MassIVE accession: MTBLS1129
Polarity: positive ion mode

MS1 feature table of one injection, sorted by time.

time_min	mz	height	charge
7.80	584.474	2.4e3	1
7.80	552.402	1.5e4	1
7.80	400.304	3.6e3	-
7.81	166.106	3.6e3	-
7.81	369.208	3.1e3	-
7.81	678.497	2.6e3	-
7.81	387.183	7.3e3	1
7.82	441.249	8.9e3	1
7.82	744.575	3.9e3	-
7.82	104.106	2.7e3	-
7.82	540.447	2.7e3	-
7.83	247.244	9.7e3	1
7.83	441.254	8.9e3	1
7.83	538.485	5.2e3	1
7.83	512.501	1.8e4	1
7.83	536.370	8.7e3	-
7.83	362.237	3.4e3	-
7.83	196.312	3.3e3	-
7.83	284.910	2.7e3	-
7.84	626.394	4.0e3	-
7.84	236.070	3.4e3	-
7.84	558.351	3.4e3	-
7.84	69.994	2.7e3	-
7.84	494.317	6.9e3	1
7.84	713.443	4.1e3	-
7.84	459.289	2.9e3	-
7.84	305.157	2.6e3	-
7.85	578.416	1.3e4	1
7.85	600.401	6.2e3	1
7.85	419.215	3.3e3	-
7.85	700.486	2.4e3	-
7.85	351.225	1.6e4	1
7.85	345.209	9.8e3	1
7.85	289.250	9.7e3	-
7.85	100.957	4.7e3	-
7.85	167.987	3.1e3	-
7.85	670.422	2.6e3	-
7.85	769.484	2.5e3	-
7.85	367.181	2.4e3	-
7.85	896.540	2.4e3	1
7.86	484.470	4.2e3	1
7.87	539.350	2.6e3	-
7.87	371.098	9.9e3	1
7.87	355.069	8.1e3	1
7.87	539.342	2.6e3	-
7.88	559.130	1.5e4	1
7.88	99.513	8.9e3	-
7.88	166.102	3.0e3	-
7.88	744.590	4.3e3	-
7.89	217.107	4.9e3	-
7.89	165.990	7.5e3	-
7.89	889.526	7.0e3	-
7.89	91.008	2.4e3	-
7.89	399.770	2.3e3	-
7.90	746.573	3.2e3	-
7.90	893.556	3.1e3	-
7.90	824.553	2.8e3	-
7.91	91.505	1.1e4	-
7.91	913.525	3.5e3	1
7.91	882.492	3.1e3	-
7.91	895.573	2.8e3	-
7.91	815.635	2.6e3	-
7.91	913.531	3.3e3	1
7.91	337.105	2.7e3	-
7.92	100.510	4.1e3	-
7.93	98.961	1.3e4	-
7.93	247.167	3.6e3	-
7.93	890.530	3.4e3	-
7.93	865.518	3.2e3	1
7.93	460.273	3.2e3	-
7.93	565.365	3.1e3	1
7.93	165.112	2.5e3	-
7.93	145.954	3.4e3	-
7.93	825.481	2.8e3	-
7.94	140.996	1.1e4	-
7.94	143.959	7.3e3	-
7.94	384.309	2.7e3	-
7.94	328.319	4.6e3	-
7.95	184.986	1.4e4	1
7.95	428.336	6.9e3	1
7.95	766.548	4.8e3	-
7.95	895.580	2.7e3	-
7.95	472.362	5.8e3	-
7.95	166.106	4.1e3	-
7.95	167.986	3.1e3	-
7.95	534.390	2.7e3	-
7.96	329.270	3.4e3	2
7.96	284.910	2.5e3	-
7.97	868.543	5.7e3	1
7.97	186.981	5.2e3	-
7.97	142.988	5.0e3	-
7.97	515.357	2.6e3	-
7.98	148.087	3.9e3	-
7.98	236.073	3.6e3	-
7.98	218.151	2.7e3	-
7.98	516.345	8.2e3	1
7.98	604.437	3.8e3	-
7.98	713.498	3.5e3	-
7.99	813.683	3.0e3	-
7.99	363.181	4.2e3	-
7.99	383.277	3.6e3	-
8.01	332.336	1.2e4	-
8.01	280.098	6.3e3	-
8.01	382.319	4.1e3	-
8.01	132.055	2.8e3	-
8.01	377.241	1.2e4	-
8.01	433.269	5.7e3	-
8.01	111.020	4.8e3	-
8.01	568.567	3.3e3	1
8.01	706.543	2.5e3	-
8.02	732.551	1.9e4	-
8.02	389.197	1.3e4	1
8.02	760.868	9.7e3	-
8.02	473.264	9.0e3	-
8.02	814.633	6.9e3	1
8.02	542.357	5.3e3	1
8.02	746.572	3.9e3	-
8.02	220.026	3.2e3	-
8.02	371.225	2.7e3	-
8.02	745.594	2.3e3	-
8.02	184.073	1.5e4	-
8.02	766.563	6.2e3	-
8.02	445.336	3.8e3	-
8.02	718.572	2.3e3	-
8.03	520.375	1.5e4	1
8.03	774.543	4.2e3	-
8.03	422.304	3.8e3	1
8.03	865.514	3.0e3	-
8.03	217.104	5.5e3	-
8.03	321.315	2.5e3	-
8.03	284.910	2.2e3	-
8.04	189.113	2.8e3	-
8.04	863.508	4.9e3	1
8.04	560.412	3.4e3	1
8.04	883.501	2.3e3	-
8.05	533.388	1.2e4	-
8.06	665.466	6.7e3	-
8.06	516.384	3.6e3	1
8.06	746.594	3.4e3	-
8.07	540.536	1.7e4	1
8.07	466.534	3.5e3	1
8.08	218.151	2.7e3	-
8.08	867.541	1.3e4	-
8.08	564.438	2.4e3	1
8.09	437.190	2.8e3	-
8.10	813.684	2.4e3	-
8.11	158.154	2.9e3	-
8.12	339.288	4.7e3	1
8.12	627.528	2.3e3	-
8.14	339.182	1.2e4	1
8.14	876.570	6.2e3	1
8.14	546.390	4.3e3	1
8.14	327.225	2.9e3	-
8.14	896.534	2.8e3	1
8.14	625.391	1.9e4	1
8.14	798.540	1.9e4	1
8.14	768.560	1.8e4	1
8.14	854.566	1.8e4	-
8.14	814.570	1.2e4	1
8.14	790.561	1.1e4	1
8.14	495.246	9.2e3	1
8.14	301.075	7.2e3	-
8.14	713.446	4.6e3	-
8.14	764.545	4.5e3	-
8.14	721.471	4.1e3	-
8.14	283.261	3.6e3	-
8.14	818.596	3.3e3	-
8.14	457.399	2.9e3	-
8.14	481.265	2.8e3	-
8.14	638.453	2.8e3	-
8.14	826.566	2.6e3	-
8.14	483.279	2.3e3	1
8.15	770.509	1.8e4	-
8.15	380.209	1.7e4	1
8.15	740.529	1.6e4	-
8.15	846.529	1.6e4	1
8.15	725.830	1.6e4	-
8.15	783.074	1.5e4	-
8.15	778.820	1.3e4	-
8.15	771.499	1.3e4	1
8.15	741.531	1.3e4	1
8.15	767.548	1.3e4	-
8.15	413.267	1.2e4	1
8.15	361.234	1.1e4	-
8.15	808.873	1.1e4	-
8.15	745.477	1.0e4	1
8.15	749.527	1.0e4	1
8.15	728.521	9.8e3	1
8.15	666.482	9.8e3	1
8.15	813.563	9.3e3	-
8.15	816.583	8.2e3	1
8.15	848.540	7.8e3	1
8.15	898.553	7.7e3	1
8.15	830.856	6.7e3	-
8.15	780.831	6.0e3	-
8.15	719.460	5.6e3	1
8.15	878.583	5.1e3	1
8.15	802.535	3.9e3	-
8.15	670.423	3.4e3	1
8.15	795.512	3.1e3	-
8.15	700.489	2.7e3	-
8.15	630.446	2.6e3	1
8.15	625.521	2.5e3	1
8.15	720.462	2.3e3	-
8.15	872.539	1.6e4	1
8.15	796.516	7.5e3	1
8.15	821.527	5.0e3	-
8.15	247.241	3.8e3	1
8.15	437.196	3.7e3	1
8.15	824.555	3.7e3	-
8.15	378.210	3.1e3	1
8.15	714.514	2.6e3	-
8.15	553.314	2.3e3	-
8.15	597.340	2.2e3	-
8.16	450.291	7.6e3	1
8.16	822.529	4.7e3	1
8.16	915.544	3.6e3	1
8.16	349.182	3.2e3	-
8.18	681.578	5.0e3	1
8.18	305.157	3.3e3	-
8.18	292.114	2.4e3	-
8.18	815.636	2.2e3	-
8.19	199.188	7.3e3	-
8.20	651.566	6.4e3	1
8.21	357.137	6.2e3	-
8.21	677.574	2.5e3	-
8.22	236.070	4.3e3	1
8.22	421.233	2.7e3	-
8.23	719.629	1.2e4	1
8.23	354.284	6.3e3	-
8.23	217.104	4.6e3	-
8.23	365.200	2.8e3	-
8.23	399.250	2.3e3	-
8.23	473.300	1.7e4	1
8.23	451.317	1.6e4	1
8.23	383.203	7.6e3	-
8.24	512.507	3.9e3	-
8.24	814.634	4.1e3	-
8.24	857.585	2.8e3	-
8.25	666.475	2.6e3	-
8.26	359.240	5.3e3	-
8.26	709.488	2.3e3	-
8.26	494.565	1.0e4	1
8.27	718.540	6.1e3	-
8.28	706.590	4.1e3	-
8.28	724.518	4.3e3	-
8.28	280.098	3.2e3	-
8.29	311.314	4.4e3	1
8.29	336.324	3.8e3	1
8.30	744.555	1.9e4	1
8.30	705.583	1.5e4	-
8.30	516.391	3.2e3	-
8.30	230.141	2.4e3	-
8.31	727.570	8.3e3	-
8.31	428.335	5.1e3	-
8.31	568.565	2.4e3	1
8.32	136.021	4.3e3	-
8.32	236.073	4.0e3	1
8.33	610.575	4.9e3	1
8.34	677.558	3.4e3	-
8.35	134.116	2.3e3	-
8.36	236.070	4.3e3	-
8.37	341.304	6.9e3	1
8.37	312.089	3.9e3	1
8.39	357.137	6.2e3	-
8.39	633.152	4.2e3	1
8.39	355.071	3.0e3	-
8.39	371.099	2.8e3	1
8.40	727.570	7.0e3	-
8.40	768.572	2.3e3	-
8.41	149.081	4.5e3	-
8.42	338.346	6.2e3	-
8.44	792.584	5.0e3	-
8.44	406.270	3.9e3	-
8.44	133.063	2.4e3	-
8.45	776.585	4.7e3	-
8.45	721.646	3.6e3	1
8.45	814.572	2.7e3	-
8.46	217.107	5.9e3	-
8.47	708.507	1.8e4	1
8.47	522.597	1.4e4	1
8.47	737.518	4.5e3	1
8.47	247.167	4.2e3	-
8.47	607.391	3.0e3	1
8.48	688.534	1.7e4	1
8.48	693.491	7.6e3	1
8.48	686.438	3.5e3	-
8.48	230.141	2.6e3	-
8.51	284.298	1.6e4	-
8.51	209.204	1.6e4	-
8.51	338.344	9.2e3	1
8.51	312.330	7.7e3	-
8.51	280.099	6.8e3	-
8.51	167.995	4.6e3	-
8.51	649.464	1.4e4	1
8.51	685.434	8.8e3	-
8.51	261.130	5.7e3	1
8.51	427.305	5.6e3	-
8.51	727.570	5.2e3	-
8.51	236.070	4.6e3	-
8.52	766.569	1.8e4	1
8.52	229.141	7.7e3	-
8.52	584.486	5.3e3	1
8.52	230.141	2.7e3	-
8.52	540.462	5.3e3	1
8.52	383.280	3.8e3	-
8.52	730.536	2.3e3	-
8.53	473.360	6.8e3	1
8.53	512.431	6.0e3	1
8.53	217.104	5.8e3	-
8.53	236.073	4.7e3	-
8.53	638.604	3.5e3	1
8.56	118.122	6.2e3	-
8.59	149.022	1.0e4	-
8.59	413.470	9.1e3	-
8.59	429.239	4.3e3	1
8.59	167.032	2.7e3	-
8.60	220.026	4.4e3	-
8.60	121.028	3.0e3	-
8.61	247.163	3.3e3	-
8.61	393.293	3.0e3	-
8.62	166.104	4.8e3	-
8.62	218.151	2.2e3	-
8.62	248.055	3.9e3	-
8.62	689.555	2.8e3	1
8.63	768.574	2.2e3	-
8.64	822.532	2.5e3	1
8.65	425.213	3.6e3	-
8.65	401.336	2.8e3	-
8.65	383.203	2.7e3	-
8.65	234.040	1.7e4	-
8.65	310.311	2.4e3	-
8.65	401.343	2.2e3	1
8.66	459.298	8.1e3	1
8.66	248.055	4.1e3	1
8.67	459.303	7.9e3	1
8.67	403.241	3.2e3	1
8.67	481.284	2.6e3	1
8.67	220.023	5.3e3	1
8.67	504.359	2.7e3	1
8.67	306.132	2.2e3	-
8.69	235.043	2.3e3	-
8.70	236.070	3.6e3	-
8.71	550.627	7.9e3	1
8.73	236.073	3.2e3	-
8.75	236.070	3.3e3	-
8.76	321.316	2.6e3	1
8.83	762.587	2.6e3	-
8.84	312.328	8.5e3	1
8.87	441.297	3.4e3	1
8.87	236.073	3.0e3	-
8.87	419.315	2.8e3	1
8.89	217.104	4.7e3	-
8.91	236.070	2.9e3	1
8.92	560.501	9.6e3	1
8.92	706.536	3.4e3	-
8.93	217.107	4.1e3	-
8.98	229.142	4.2e3	-
9.00	332.336	1.2e4	-
9.00	312.329	8.0e3	-
9.00	393.215	7.1e3	-
9.00	280.098	5.2e3	-
9.00	167.992	4.2e3	-
9.00	382.315	2.5e3	-
9.00	339.349	2.3e3	-
9.01	149.931	1.4e4	-
9.01	425.213	2.4e3	-
9.03	788.615	2.6e3	-
9.03	190.958	2.2e3	-
9.06	236.073	2.4e3	-
9.13	236.073	2.5e3	-
9.13	217.104	4.6e3	-
9.14	229.142	4.4e3	-
9.18	236.073	2.5e3	-
9.20	229.139	4.2e3	-
9.20	188.957	2.3e3	-
9.24	217.107	4.5e3	-
9.25	270.279	2.4e3	-
9.26	147.931	1.3e4	-
9.28	236.073	2.6e3	-
9.30	338.346	2.4e3	-
9.34	229.142	5.1e3	-
9.36	807.568	2.6e3	-
9.39	236.070	3.0e3	-
9.40	217.104	5.7e3	-
9.42	625.399	2.9e3	-
9.50	209.203	1.9e4	-
9.50	284.298	1.3e4	-
9.50	332.336	1.2e4	-
9.50	312.329	7.1e3	-
9.50	310.315	5.4e3	-
9.50	133.064	2.7e3	-
9.50	382.311	2.4e3	-
9.50	122.096	2.2e3	-
9.51	405.260	8.8e3	-
9.51	217.104	7.1e3	-
9.51	532.380	5.6e3	-
9.51	166.105	5.3e3	-
9.51	359.241	4.4e3	1
9.52	808.579	3.9e3	-
